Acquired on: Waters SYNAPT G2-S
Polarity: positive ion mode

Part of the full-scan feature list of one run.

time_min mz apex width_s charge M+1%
1.05 277.870 8.7e1 11 - -
1.09 171.143 3.5e2 26 - -
1.09 114.960 2.9e2 29 - -
1.09 218.863 2.6e2 23 - -
1.09 145.028 1.6e2 9 - -
1.09 262.856 1.6e2 10 - -
1.09 140.962 1.4e2 8 - -
1.09 208.939 1.0e2 9 - -
1.10 172.127 4.0e2 7 - -
1.10 142.961 2.5e2 13 - -
1.10 236.934 1.5e2 9 - -
1.10 281.051 1.4e2 8 - -
1.10 109.951 8.7e1 6 - -
1.13 190.930 2.3e2 5 - -
1.13 213.883 1.9e2 6 - -
1.13 219.052 1.7e2 12 - -
1.13 86.011 1.3e2 14 - -
1.13 160.958 1.2e2 11 - -
1.13 200.141 4.0e2 7 - -
1.13 138.980 1.3e2 18 - -
1.13 191.911 1.2e2 11 - -
1.15 111.962 3.2e2 5 - -
1.15 192.143 2.1e2 8 - -
1.15 219.931 2.1e2 14 - -
1.15 130.002 1.6e2 19 - -
1.15 127.949 1.2e2 16 - -
1.15 105.026 1.2e2 5 - -
1.17 102.006 3.0e2 16 - -
1.17 103.948 1.3e2 14 - -
1.17 140.061 7.5e1 8 - -
1.17 135.981 5.8e1 8 - -
1.18 258.884 2.2e2 15 - -
1.18 181.102 2.1e2 19 - -
1.18 92.959 1.1e2 10 - -
1.20 182.956 3.5e2 23 - -
1.20 141.977 2.5e2 16 - -
1.20 138.959 1.2e2 11 - -
1.20 182.979 1.1e2 8 - -
1.20 195.996 7.7e1 8 - -
1.22 173.073 2.5e2 7 - -
1.22 140.996 2.4e2 11 - -
1.22 164.122 2.2e2 8 - -
1.22 152.974 1.4e2 11 - -
1.22 284.295 1.4e2 8 - -
1.22 170.091 8.8e1 9 - -
1.24 140.960 4.1e2 12 - -
1.24 184.988 3.6e2 8 - -
1.24 181.927 3.5e2 17 - -
1.24 218.926 2.5e2 13 - -
1.24 194.113 2.4e2 13 - -
1.24 125.982 2.3e2 7 - -
1.24 269.910 1.8e2 6 - -
1.24 124.965 1.4e2 10 - -
1.24 250.951 1.2e2 7 - -
1.26 154.976 3.9e2 8 - -
1.26 301.078 2.8e2 12 - -
1.26 166.953 2.4e2 11 - -
1.26 78.977 2.1e2 11 - -
1.26 172.973 2.1e2 14 - -
1.26 197.124 1.8e2 5 - -
1.26 176.979 1.6e2 14 - -
1.26 143.954 1.4e2 30 - -
1.30 192.944 2.8e2 17 - -
1.30 223.902 1.3e2 16 - -
1.30 238.884 1.1e2 7 - -
1.31 118.079 1.9e2 13 - -
1.31 133.920 1.5e2 28 - -
1.31 138.955 8.6e1 9 - -
1.32 126.979 2.3e2 7 - -
1.32 219.933 1.7e2 8 - -
1.32 120.004 1.5e2 14 - -
1.32 173.923 9.5e1 27 - -
1.33 151.915 3.2e2 4 - -
1.33 162.932 1.2e2 18 - -
1.33 179.984 1.2e2 6 - -
1.33 150.907 6.8e1 9 - -
1.33 112.948 5.8e1 10 - -
1.35 145.027 8.8e1 6 - -
1.35 70.934 6.6e1 6 - -
1.37 161.091 1.3e2 5 - -
1.37 199.144 1.1e2 6 - -
1.37 114.957 2.6e2 8 - -
1.37 171.146 2.4e2 8 - -
1.37 143.950 1.1e2 12 - -
1.39 192.936 2.4e2 6 - -
1.39 172.969 1.9e2 14 - -
1.39 236.935 1.7e2 10 - -
1.39 168.948 1.7e2 6 - -
1.39 201.881 1.7e2 13 - -
1.39 293.108 1.5e2 4 - -
1.39 179.912 1.4e2 7 - -
1.39 260.933 1.2e2 5 - -
1.39 193.157 1.1e2 7 - -
1.39 317.049 9.2e1 10 - -
1.39 383.261 7.6e1 5 - -
1.41 246.859 2.9e2 12 - -
1.41 158.967 1.6e2 14 - -
1.41 115.000 1.3e2 9 - -
1.42 138.964 3.2e2 5 - -
1.42 168.992 2.3e2 6 - -
1.42 105.026 2.0e2 8 - -
1.42 246.855 1.1e2 16 - -
1.42 116.022 8.2e1 5 - -
1.43 250.952 1.4e2 17 - -
1.44 230.885 3.3e2 7 - -
1.44 142.956 3.3e2 3 - -
1.44 139.956 1.4e2 25 - -
1.44 92.959 1.1e2 7 - -
1.44 126.965 2.2e2 13 - -
1.47 170.974 2.5e2 10 - -
1.47 181.927 2.3e2 14 - -
1.47 122.053 1.7e2 40 - -
1.47 199.177 1.5e2 15 - -
1.47 78.976 1.1e2 9 - -
1.51 141.976 1.9e2 10 - -
1.51 219.931 1.9e2 7 - -
1.51 241.879 1.4e2 8 - -
1.51 219.895 1.1e2 6 - -
1.51 209.975 9.9e1 12 - -
1.51 99.953 6.4e1 10 - -
1.53 94.958 2.8e2 5 - -
1.53 413.268 2.3e2 20 - -
1.53 174.143 2.0e2 8 - -
1.53 181.105 1.2e2 9 - -
1.53 222.955 1.1e2 13 - -
1.53 140.962 1.8e2 7 - -
1.53 219.051 1.5e2 17 - -
1.53 127.949 1.4e2 19 - -
1.55 95.966 3.3e2 4 - -
1.55 190.931 2.8e2 13 - -
1.55 141.929 1.6e2 10 - -
1.56 136.915 1.6e2 14 - -
1.56 199.144 1.6e2 4 - -
1.58 104.003 2.4e2 10 - -
1.58 156.954 1.8e2 16 - -
1.58 168.949 1.4e2 11 - -
1.58 383.267 1.2e2 7 - -
1.58 279.866 9.8e1 6 - -
1.58 250.117 6.6e1 5 - -
1.59 140.960 2.0e2 13 - -
1.59 98.965 1.7e2 6 - -
1.60 112.948 2.4e2 5 - -
1.60 268.906 2.6e2 11 - -
1.60 116.968 2.5e2 6 - -
1.60 174.144 2.1e2 11 - -
1.60 124.949 1.1e2 12 - -
1.60 192.931 8.3e1 13 - -
1.62 204.959 1.6e2 6 - -
1.62 258.884 1.5e2 11 - -
1.62 202.889 8.5e1 12 - -
1.63 93.966 1.9e2 7 - -
1.63 392.816 1.5e2 4 - -
1.63 135.073 1.3e2 5 - -
1.63 280.872 1.2e2 12 - -
1.64 201.881 2.5e2 4 - -
1.64 177.942 1.3e2 26 - -
1.64 96.930 1.0e2 8 - -
1.64 178.903 1.0e2 7 - -
1.65 143.955 1.5e2 6 - -
1.65 112.964 1.5e2 21 - -
1.65 170.090 1.3e2 11 - -
1.65 179.058 1.2e2 12 - -
1.67 141.976 2.1e2 15 - -
1.67 174.141 1.9e2 8 - -
1.67 317.048 1.6e2 9 - -
1.67 86.011 1.0e2 10 - -
1.67 131.944 9.3e1 8 - -
1.67 250.111 8.9e1 7 - -
1.71 100.925 3.3e2 7 - -
1.71 190.926 2.0e2 17 - -
1.71 114.977 1.6e2 9 - -
1.71 429.242 1.2e2 9 - -
1.71 328.874 7.6e1 7 - -
1.72 104.001 3.8e2 22 - -
1.72 193.924 2.6e2 19 - -
1.72 111.085 1.1e2 6 - -
1.73 268.910 2.2e2 17 - -
1.73 181.104 1.3e2 12 - -
1.73 150.909 1.2e2 12 - -
1.73 217.102 8.2e1 7 - -
1.75 191.933 3.7e2 8 - -
1.75 192.936 1.6e2 10 - -
1.75 312.326 1.4e2 10 - -
1.75 135.985 1.2e2 4 - -
1.75 138.982 1.1e2 22 - -
1.76 184.988 2.6e2 5 - -
1.76 166.951 1.6e2 8 - -
1.76 114.956 1.5e2 17 - -
1.76 309.936 1.3e2 9 - -
1.76 135.073 1.1e2 7 - -
1.77 301.074 4.1e2 11 - -
1.77 101.958 1.8e2 21 - -
1.79 258.882 1.4e2 5 - -
1.79 130.001 9.3e1 7 - -
1.79 201.881 9.1e1 5 - -
1.81 197.124 1.5e2 12 - -
1.81 429.244 1.4e2 7 - -
1.81 136.915 2.0e2 10 - -
1.81 166.953 1.6e2 15 - -
1.81 391.265 1.3e2 7 - -
